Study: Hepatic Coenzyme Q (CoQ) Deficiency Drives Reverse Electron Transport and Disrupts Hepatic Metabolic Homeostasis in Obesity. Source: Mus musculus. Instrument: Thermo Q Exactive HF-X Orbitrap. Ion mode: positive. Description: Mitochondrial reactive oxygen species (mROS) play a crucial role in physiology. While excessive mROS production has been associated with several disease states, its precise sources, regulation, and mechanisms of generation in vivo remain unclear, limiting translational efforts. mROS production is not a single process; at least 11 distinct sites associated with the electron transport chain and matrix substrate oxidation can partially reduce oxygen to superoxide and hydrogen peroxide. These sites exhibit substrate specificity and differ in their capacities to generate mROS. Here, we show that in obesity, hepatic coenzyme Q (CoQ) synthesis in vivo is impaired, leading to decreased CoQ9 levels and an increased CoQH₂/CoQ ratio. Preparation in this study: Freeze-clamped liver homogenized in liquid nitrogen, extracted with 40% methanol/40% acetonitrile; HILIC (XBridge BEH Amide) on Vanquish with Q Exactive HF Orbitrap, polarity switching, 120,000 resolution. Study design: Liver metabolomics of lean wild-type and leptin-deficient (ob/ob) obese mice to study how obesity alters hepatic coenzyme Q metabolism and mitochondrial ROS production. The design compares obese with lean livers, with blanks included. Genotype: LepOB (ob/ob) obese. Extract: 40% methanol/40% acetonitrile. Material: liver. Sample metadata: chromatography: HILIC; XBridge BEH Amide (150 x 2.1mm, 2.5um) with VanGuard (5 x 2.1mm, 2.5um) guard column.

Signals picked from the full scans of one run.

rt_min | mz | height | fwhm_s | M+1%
5.19 | 365.157 | 8.2e4 | 14 | -
5.19 | 371.227 | 7.3e4 | 10 | -
5.19 | 437.236 | 7.1e4 | 10 | 18
5.19 | 285.964 | 7.0e4 | 6 | -
5.19 | 251.989 | 5.7e4 | 6 | -
5.19 | 350.958 | 5.6e4 | 6 | -
5.19 | 244.111 | 5.2e4 | 9 | -
5.19 | 341.228 | 5.0e4 | 13 | -
5.19 | 139.018 | 4.3e4 | 20 | -
5.19 | 409.183 | 2.9e4 | 14 | -
5.19 | 481.262 | 2.1e4 | 10 | -
5.19 | 125.025 | 2.0e4 | 44 | -
5.22 | 321.131 | 1.5e5 | 23 | 13
5.22 | 158.973 | 1.4e5 | 61 | -
5.22 | 165.055 | 9.5e4 | 6 | -
5.22 | 209.978 | 7.9e4 | 9 | -
5.22 | 229.155 | 7.5e4 | 5 | -
5.22 | 136.076 | 6.8e4 | 6 | -
5.22 | 154.005 | 6.4e4 | 62 | -
5.22 | 104.127 | 6.0e4 | 8 | -
5.22 | 269.933 | 5.5e4 | 6 | -
5.22 | 309.925 | 4.3e4 | 6 | -
5.22 | 166.052 | 3.8e4 | 28 | -
5.22 | 351.936 | 3.4e4 | 5 | -
5.22 | 275.950 | 3.3e4 | 5 | -
5.22 | 367.967 | 3.2e4 | 8 | -
5.22 | 278.108 | 3.0e4 | 17 | -
5.22 | 280.049 | 2.3e4 | 5 | -
5.22 | 316.002 | 2.2e4 | 41 | -
5.22 | 375.897 | 1.5e4 | 5 | -
5.24 | 112.979 | 1.2e5 | 48 | -
5.24 | 196.108 | 9.9e4 | 5 | -
5.24 | 298.994 | 3.2e4 | 20 | -
5.24 | 236.023 | 2.7e4 | 12 | -
5.24 | 139.052 | 2.4e4 | 5 | -
5.24 | 199.949 | 2.3e4 | 30 | -
5.24 | 544.962 | 2.3e4 | 5 | -
5.24 | 221.138 | 2.0e4 | 19 | -
5.24 | 94.066 | 1.8e4 | 5 | -
5.24 | 414.931 | 1.7e4 | 8 | -
5.24 | 136.074 | 1.6e4 | 18 | -
5.24 | 386.972 | 1.4e4 | 8 | -
5.26 | 184.971 | 4.4e4 | 22 | -
5.26 | 140.997 | 4.1e4 | 18 | -
5.26 | 462.959 | 4.0e4 | 14 | -
5.26 | 140.999 | 3.9e4 | 41 | -
5.26 | 102.969 | 3.6e4 | 42 | -
5.26 | 266.974 | 2.9e4 | 15 | -
5.26 | 198.951 | 2.5e4 | 13 | -
5.26 | 281.952 | 2.4e4 | 14 | -
5.26 | 321.952 | 2.1e4 | 8 | -
5.28 | 144.102 | 1.7e5 | 8 | -
5.28 | 302.091 | 1.1e5 | 6 | -
5.28 | 296.957 | 1.1e5 | 13 | -
5.28 | 185.021 | 8.6e4 | 48 | -
5.28 | 255.980 | 7.8e4 | 14 | -
5.28 | 380.956 | 7.1e4 | 14 | -
5.28 | 202.922 | 6.9e4 | 10 | -
5.28 | 384.094 | 6.6e4 | 5 | -
5.28 | 378.960 | 6.1e4 | 10 | -
5.28 | 226.988 | 5.1e4 | 13 | -
5.28 | 162.929 | 5.0e4 | 10 | -
5.28 | 242.079 | 4.2e4 | 5 | -
5.28 | 184.046 | 4.0e4 | 46 | -
5.28 | 280.926 | 3.9e4 | 8 | -
5.28 | 299.970 | 3.9e4 | 12 | -
5.28 | 181.974 | 3.7e4 | 12 | -
5.28 | 172.944 | 2.9e4 | 10 | -
5.28 | 374.939 | 2.8e4 | 17 | -
5.28 | 257.976 | 2.7e4 | 18 | -
5.28 | 502.974 | 2.6e4 | 9 | -
5.28 | 420.948 | 2.2e4 | 9 | -
5.28 | 282.975 | 2.0e4 | 10 | -
5.28 | 217.047 | 1.9e4 | 37 | -
5.28 | 398.002 | 1.9e4 | 5 | -
5.28 | 282.013 | 1.8e4 | 18 | -
5.28 | 257.960 | 1.6e4 | 9 | -
5.28 | 157.028 | 1.5e4 | 8 | -
5.28 | 261.054 | 1.4e4 | 38 | -
5.28 | 364.978 | 1.4e4 | 10 | -
5.30 | 124.025 | 1.4e5 | 44 | -
5.30 | 268.998 | 1.3e5 | 13 | -
5.30 | 244.932 | 1.1e5 | 10 | -
5.30 | 286.943 | 1.0e5 | 10 | -
5.30 | 420.970 | 9.2e4 | 13 | -
5.30 | 204.940 | 9.0e4 | 10 | -
5.30 | 284.207 | 6.6e4 | 9 | -
5.30 | 298.953 | 5.8e4 | 14 | -
5.30 | 426.988 | 5.5e4 | 10 | -
5.30 | 310.904 | 5.3e4 | 9 | -
5.30 | 214.954 | 5.1e4 | 14 | -
5.30 | 362.929 | 4.9e4 | 10 | -
5.30 | 304.970 | 4.8e4 | 13 | -
5.30 | 96.958 | 4.8e4 | 10 | -
5.30 | 241.155 | 4.7e4 | 12 | -
5.30 | 320.918 | 4.6e4 | 8 | -
5.30 | 338.945 | 4.4e4 | 10 | -
5.30 | 268.893 | 3.8e4 | 8 | -
5.30 | 326.935 | 3.7e4 | 9 | -
5.30 | 280.954 | 3.5e4 | 10 | -
